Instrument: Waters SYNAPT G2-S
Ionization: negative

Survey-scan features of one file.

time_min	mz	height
12.58	491.355	2.9e2
12.59	424.976	3.4e2
12.59	470.941	2.8e2
12.59	377.067	2.6e2
12.59	400.906	2.6e2
12.59	397.219	2.5e2
12.61	906.605	4.8e2
12.61	441.253	2.2e2
12.63	363.217	3.4e2
12.66	259.994	3.5e2
12.66	214.965	3.3e2
12.66	385.190	2.4e2
12.66	653.493	2.2e2
12.69	157.013	2.8e2
12.69	384.932	2.2e2
12.69	135.895	2.0e2
12.71	425.361	1.0e3
12.71	525.284	5.9e2
12.71	468.892	2.5e2
12.71	1032.715	2.5e2
12.71	255.232	2.5e2
12.73	365.236	3.4e2
12.73	264.931	2.6e2
12.73	236.960	2.5e2
12.73	1032.701	2.5e2
12.74	186.114	2.8e2
12.74	336.028	2.6e2
12.74	323.043	2.5e2
12.74	416.880	2.1e2
12.76	484.866	2.1e2
12.78	354.143	3.4e2
12.78	391.223	2.7e2
12.78	555.037	2.5e2
12.78	254.959	2.4e2
12.81	382.174	3.1e2
12.81	230.996	2.3e2
12.84	351.051	3.7e2
12.84	323.037	2.8e2
12.84	201.496	2.6e2
12.84	468.958	2.4e2
12.86	267.143	2.2e2
12.87	357.162	3.1e2
12.89	353.198	5.1e2
12.91	409.260	3.4e2
12.91	320.938	2.3e2
12.91	153.019	2.3e2
12.93	439.248	1.0e3
12.93	695.546	5.3e2
12.93	218.991	2.7e2
12.93	681.523	2.3e2
12.96	424.979	3.9e2
12.96	383.351	2.2e2
12.98	695.536	5.2e2
12.98	328.130	3.2e2
12.98	465.301	3.2e2
12.98	179.070	2.4e2
12.98	292.984	2.3e2
12.98	339.126	2.2e2
12.99	860.575	3.7e2
12.99	381.229	2.7e2
13.02	834.511	3.0e2
13.04	187.097	3.9e2
13.04	313.110	2.5e2
13.04	400.908	2.4e2
13.04	865.482	2.1e2
13.06	342.143	3.7e2
13.06	259.991	3.6e2
13.09	327.126	6.9e2
13.09	244.977	2.7e2
13.11	776.489	3.7e2
13.11	465.297	2.6e2
13.13	228.006	2.2e2
13.14	129.976	4.7e2
13.14	254.915	2.2e2
13.16	833.509	6.3e2
13.21	135.971	7.7e2
13.21	439.375	3.8e2
13.21	453.286	2.2e2
13.21	158.081	2.1e2
13.22	353.199	6.9e2
13.22	266.151	4.5e2
13.22	865.494	3.7e2
13.22	294.181	2.9e2
13.24	299.093	3.0e2
13.24	212.986	2.2e2
13.27	144.923	7.8e2
13.27	168.989	6.4e2
13.27	206.975	6.0e2
13.27	146.966	5.1e2
13.27	279.163	5.0e2
13.27	248.972	3.9e2
13.27	218.985	3.9e2
13.27	201.989	3.8e2
13.27	312.169	3.8e2
13.27	117.929	3.3e2
13.27	179.034	2.5e2
13.27	282.991	2.4e2
13.29	349.000	3.2e3
13.29	268.037	3.1e3
13.29	418.024	2.9e3
13.29	351.052	2.8e3
13.29	208.992	2.8e3
13.29	231.014	2.6e3
13.29	529.061	2.6e3
13.29	416.993	2.4e3
13.29	228.009	2.3e3
13.29	269.044	2.3e3
13.29	377.067	2.1e3
13.29	179.882	2.0e3
13.29	253.049	2.0e3
13.29	452.989	2.0e3
13.29	121.029	1.9e3
13.29	335.021	1.9e3
13.29	218.996	1.8e3
13.29	252.042	1.7e3
13.29	206.985	1.7e3
13.29	201.994	1.5e3
13.29	280.973	1.5e3
13.29	343.023	1.4e3
13.29	351.015	1.4e3
13.29	232.975	1.3e3
13.29	434.943	1.3e3
13.29	352.022	1.3e3
13.29	485.015	1.3e3
13.29	325.037	1.2e3
13.29	204.981	1.2e3
13.29	222.981	1.0e3
13.29	450.917	1.0e3
13.29	450.936	1.0e3
13.29	216.853	9.5e2
13.29	442.949	9.3e2
13.29	354.988	9.2e2
13.29	183.002	8.8e2
13.29	370.960	8.6e2
13.29	468.963	8.6e2
13.29	306.918	8.6e2
13.29	466.909	8.3e2
13.29	367.046	7.8e2
13.29	296.946	7.6e2
13.29	223.988	7.3e2
13.29	119.050	6.8e2
13.29	358.997	6.6e2
13.29	254.957	6.5e2
13.29	149.994	6.5e2
13.29	370.982	6.4e2
13.29	551.042	4.7e2
13.29	506.938	3.3e2
13.29	187.007	2.5e2
13.29	283.263	2.2e2
13.31	102.956	4.8e2
13.33	180.973	1.7e3
13.33	568.824	6.5e2
13.36	434.868	2.4e3
13.36	146.961	1.9e3
13.36	319.888	1.1e3
13.36	178.948	4.7e2
13.36	468.815	4.3e2
13.36	102.971	4.1e2
13.39	154.895	4.5e2
13.39	310.868	3.5e2
13.42	164.927	4.6e2
13.44	246.886	2.3e2
13.46	529.060	1.3e3
13.46	258.990	9.7e2
13.46	466.808	3.3e2
13.47	326.841	5.8e2
13.47	228.009	3.7e2
13.47	423.982	3.3e2
13.47	450.840	3.2e2
13.47	478.777	2.4e2
13.49	320.884	2.7e3
13.49	321.042	1.8e3
13.49	320.034	1.2e3
13.49	160.018	9.8e2
13.49	215.001	9.3e2
13.49	162.839	7.0e2
13.49	200.986	6.5e2
13.49	165.999	5.8e2
13.49	121.029	5.7e2
13.49	199.006	4.8e2
13.49	353.031	3.8e2
13.49	189.931	3.7e2
13.49	232.975	3.7e2
13.49	296.844	3.4e2
13.49	330.804	2.9e2
13.49	206.985	2.8e2
13.49	318.889	2.7e2
13.49	164.836	2.4e2
13.51	207.993	2.5e3
13.51	200.995	2.0e3
13.51	205.978	1.2e3
13.51	186.856	8.7e2
13.51	438.954	8.7e2
13.51	150.915	8.3e2
13.51	160.842	8.2e2
13.51	276.895	7.3e2
13.51	500.920	6.4e2
13.51	294.829	5.9e2
13.51	136.909	5.7e2
13.51	126.881	4.2e2
